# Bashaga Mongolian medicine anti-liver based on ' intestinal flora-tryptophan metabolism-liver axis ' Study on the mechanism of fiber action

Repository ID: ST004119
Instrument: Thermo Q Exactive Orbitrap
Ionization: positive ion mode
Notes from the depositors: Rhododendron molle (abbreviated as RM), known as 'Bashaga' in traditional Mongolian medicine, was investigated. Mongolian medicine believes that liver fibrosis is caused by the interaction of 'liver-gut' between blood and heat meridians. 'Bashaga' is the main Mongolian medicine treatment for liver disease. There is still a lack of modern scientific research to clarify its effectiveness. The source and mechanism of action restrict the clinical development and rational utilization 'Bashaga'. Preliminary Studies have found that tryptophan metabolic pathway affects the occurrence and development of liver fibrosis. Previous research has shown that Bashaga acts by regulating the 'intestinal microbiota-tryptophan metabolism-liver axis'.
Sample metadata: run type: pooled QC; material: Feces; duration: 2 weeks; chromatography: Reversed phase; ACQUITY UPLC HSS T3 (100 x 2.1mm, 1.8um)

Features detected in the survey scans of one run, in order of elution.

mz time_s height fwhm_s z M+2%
412.236 254 4.7e5 11 - -
165.128 254 4.5e5 15 - -
433.332 254 4.4e5 34 - -
147.044 254 4.2e5 11 - -
439.285 254 4.1e5 66 - -
385.274 254 3.6e5 30 - -
323.222 254 3.5e5 19 - -
545.345 254 3.3e5 50 - -
179.070 254 3.3e5 24 - -
451.320 254 3.2e5 67 - -
467.316 254 2.8e5 37 - -
381.226 254 2.5e5 43 - -
237.185 254 2.2e5 17 - -
259.206 254 2.2e5 9 - -
446.298 254 1.9e5 24 - -
279.196 254 1.9e5 19 - -
359.186 257 2.2e6 9 - -
337.253 257 1.6e6 11 - -
267.196 257 1.6e6 9 - -
351.253 257 1.5e6 11 - -
337.238 257 1.2e6 62 1 -
377.196 257 1.2e6 11 - -
267.159 257 1.2e6 9 - -
325.200 257 9.6e5 13 - -
110.522 257 8.7e5 22 - -
123.044 257 8.3e5 9 - -
301.071 257 7.9e5 9 - -
293.651 257 7.5e5 9 - -
249.149 257 7.4e5 11 - -
315.232 257 6.8e5 17 - -
455.278 257 6.8e5 30 1 -
395.241 257 6.6e5 39 - -
491.336 257 5.9e5 13 - -
289.216 257 5.6e5 13 - -
313.216 257 5.1e5 24 - -
547.361 257 4.7e5 52 - -
501.320 257 4.4e5 47 - -
111.522 257 3.6e5 21 - -
486.329 257 3.5e5 15 - -
231.175 257 3.1e5 17 - -
305.211 257 2.9e5 26 - -
419.279 257 2.3e5 43 - -
211.097 257 2.3e5 15 - -
471.275 257 2.3e5 15 - -
445.257 257 2.3e5 21 - -
179.143 257 2.2e5 65 - -
549.341 257 2.1e5 32 - -
203.180 257 2.1e5 19 - -
213.164 257 1.9e5 15 - -
517.314 257 1.9e5 11 - -
429.262 257 1.8e5 34 - -
437.302 259 2.7e6 9 1 -
365.317 259 2.4e6 11 1 -
383.327 259 2.3e6 9 - -
471.311 259 2.0e6 17 1 -
429.118 259 1.9e6 6 - -
489.321 259 1.8e6 19 1 -
431.316 259 1.6e6 32 - -
277.144 259 1.4e6 9 - -
425.305 259 1.3e6 11 1 -
285.665 259 1.2e6 9 2 -
651.241 259 1.1e6 6 1 -
415.321 259 1.0e6 21 1 -
317.211 259 7.8e5 68 - -
133.065 259 7.7e5 11 - -
453.300 259 6.6e5 17 1 -
307.191 259 6.5e5 24 - -
503.337 259 5.0e5 19 - -
635.210 259 4.8e5 8 - -
257.227 259 4.8e5 13 - -
343.263 259 4.7e5 11 - -
359.149 259 4.4e5 9 - -
329.211 259 3.7e5 11 - -
469.295 259 3.4e5 41 - -
473.290 259 3.1e5 62 - -
354.264 259 2.8e5 21 - -
379.212 259 2.5e5 17 - -
501.284 259 2.1e5 28 - -
519.332 259 2.0e5 34 - -
543.330 259 1.9e5 9 - -
443.316 261 2.1e6 11 1 -
260.259 261 1.2e6 8 - -
209.081 261 9.5e5 11 - -
347.222 261 9.4e5 11 - -
427.267 261 9.3e5 11 - -
410.411 261 7.4e5 11 - -
442.281 261 5.1e5 17 - -
505.315 261 4.6e5 21 - -
593.333 261 4.5e5 13 - -
408.283 261 4.3e5 30 - -
470.276 261 3.2e5 19 - -
401.160 261 2.9e5 13 - -
149.060 261 2.7e5 26 - -
205.123 261 1.9e5 13 - -
112.520 261 1.8e5 41 - -
403.353 263 1.5e6 6 - -
411.326 263 1.3e6 11 - -
459.311 263 6.3e5 71 1 -
440.324 263 5.1e5 15 - -
144.139 263 4.6e5 9 - -
422.290 263 2.7e5 11 - -
275.128 265 2.4e6 8 - -
151.076 265 1.4e6 8 - -
441.337 265 1.2e6 26 1 -
247.133 265 1.0e6 8 - -
110.522 265 7.7e5 11 - -
186.222 265 6.1e5 9 - -
461.327 265 5.3e5 69 - -
136.022 265 4.8e5 21 - -
403.284 265 4.2e5 17 - -
217.195 265 2.5e5 11 - -
263.201 265 2.0e5 24 - -
326.105 267 2.3e6 6 - -
316.285 267 1.8e6 6 - -
227.164 267 1.3e6 9 - -
411.358 267 1.1e6 6 - -
885.242 267 7.0e5 9 1 -
673.290 267 6.3e5 6 - -
421.307 267 6.2e5 13 - -
469.332 267 6.1e5 39 - -
213.149 267 4.8e5 11 - -
243.138 267 4.1e5 11 - -
557.166 267 3.8e5 9 - -
111.522 267 3.5e5 11 - -
125.096 267 2.5e5 32 - -
321.168 267 1.7e5 22 - -
347.258 269 2.7e6 9 - -
358.168 269 2.3e6 9 - -
315.253 269 2.2e6 11 1 -
595.349 269 2.2e6 13 1 -
355.296 269 2.2e6 9 - -
333.264 269 1.5e6 13 1 -
373.306 269 1.3e6 9 - -
255.211 269 1.1e6 13 - -
303.171 269 9.2e5 9 - -
119.086 269 8.4e5 11 - -
325.274 269 7.0e5 13 - -
459.348 269 6.5e5 37 1 -
307.263 269 6.4e5 32 - -
311.237 269 6.1e5 17 - -
383.277 269 5.4e5 11 - -
231.159 269 5.3e5 9 - -
363.253 269 4.8e5 9 - -
261.222 269 4.5e5 15 - -
377.232 269 3.7e5 47 - -
387.183 269 3.5e5 13 - -
478.338 269 3.4e5 13 - -
399.253 269 1.8e5 13 - -
491.300 269 1.8e5 22 - -
457.332 272 2.0e6 17 1 -
259.097 272 1.6e6 9 - -
272.259 272 1.2e6 11 - -
244.264 272 1.1e6 9 - -
323.183 272 7.4e5 9 - -
289.253 272 5.7e5 11 - -
266.160 272 5.2e5 9 - -
237.185 272 4.0e5 11 - -
197.081 272 3.9e5 6 - -
431.279 272 2.8e5 43 - -
415.285 272 2.5e5 26 - -
139.076 272 1.9e5 17 - -
430.304 272 1.9e5 46 - -
529.316 272 1.7e5 17 - -
480.315 274 1.5e6 9 - -
271.115 274 1.2e6 11 - -
349.322 274 7.8e5 9 - -
285.665 274 6.5e5 9 - -
363.217 274 6.0e5 15 - -
488.309 274 2.1e5 15 - -
245.154 274 1.8e5 20 - -
374.278 276 1.5e6 13 - -
427.321 276 1.4e6 11 1 -
258.243 276 7.6e5 13 - -
423.362 276 5.5e5 13 - -
441.373 276 4.4e5 11 - -
833.466 276 4.1e5 9 - -
533.382 276 1.8e5 24 - -
275.201 278 1.4e6 11 - -
525.304 278 5.2e5 7 - -
630.333 278 4.0e5 13 - -
401.232 278 3.4e5 11 - -
349.274 278 2.8e5 11 - -
257.190 278 1.8e5 15 - -
635.286 278 1.8e5 9 - -
114.092 280 1.9e6 86 1 -
333.243 280 1.3e6 9 - -
163.039 280 7.8e5 9 - -
256.264 280 5.0e5 9 - -
460.328 280 4.5e5 15 - -
544.369 280 3.3e5 11 - -
547.197 280 2.8e5 9 - -
167.982 280 2.3e5 69 - -
339.217 280 2.1e5 13 - -
500.322 280 2.1e5 22 - -
201.235 280 1.8e5 44 - -
363.253 282 1.8e6 9 - -
456.281 282 1.1e6 13 - -
288.290 282 9.8e5 15 - -
269.211 282 8.7e5 9 - -
345.243 282 8.5e5 9 - -
